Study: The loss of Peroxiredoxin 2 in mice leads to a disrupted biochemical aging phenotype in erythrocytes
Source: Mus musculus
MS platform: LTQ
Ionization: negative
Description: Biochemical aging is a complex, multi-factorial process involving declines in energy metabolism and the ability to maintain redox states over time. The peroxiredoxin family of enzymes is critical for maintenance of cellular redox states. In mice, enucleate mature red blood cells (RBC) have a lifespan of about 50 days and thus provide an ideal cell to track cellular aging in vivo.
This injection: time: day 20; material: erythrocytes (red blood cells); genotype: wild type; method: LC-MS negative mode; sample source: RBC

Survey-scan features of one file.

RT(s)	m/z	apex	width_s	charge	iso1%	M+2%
342	820.2	4.1e4	8	-	-	-
342	198.1	3.3e4	65	-	-	-
342	496.1	3.3e4	2	-	-	-
342	514.7	2.1e4	2	-	-	-
342	496.6	1.1e5	3	1	24	-
342	453.3	4.7e4	2	1	22	21
342	528.6	3.3e4	3	1	44	-
342	514.3	2.5e4	3	-	-	-
342	469.2	2.4e4	2	-	-	-
342	452.5	1.7e4	3	-	-	-
343	332.4	4.8e4	23	-	-	-
343	527.4	1.9e4	2	-	-	-
343	282.4	1.8e4	3	-	-	-
343	856.0	4.8e4	9	-	-	-
343	876.5	1.6e4	6	-	-	-
343	862.0	1.6e4	6	-	-	-
343	402.4	1.5e4	4	-	-	-
343	819.7	1.5e4	5	-	-	-
344	219.2	1.9e5	2	1	22	-
344	334.6	3.4e4	2	1	31	-
344	478.2	2.4e4	2	-	-	-
344	405.5	2.3e4	17	-	-	-
344	355.2	3.3e4	2	1	32	-
345	452.4	2.0e4	2	-	-	-
345	270.4	1.5e4	14	-	-	-
346	293.2	3.1e4	2	1	28	-
346	842.1	2.0e4	11	-	-	-
346	837.1	1.9e4	15	-	-	-
346	776.3	1.8e4	2	-	-	-
347	245.2	3.8e4	2	1	26	-
347	789.5	3.5e4	35	-	-	-
347	777.0	6.9e4	13	-	-	-
347	788.5	3.5e4	6	-	-	-
347	329.4	1.9e4	4	-	-	-
348	443.2	2.4e4	4	-	-	-
348	766.5	1.7e4	14	1	55	-
348	106.3	5.2e4	10	-	-	-
348	627.3	1.5e4	8	-	-	-
349	478.4	4.6e4	2	1	28	-
349	810.4	2.2e5	8	1	45	14
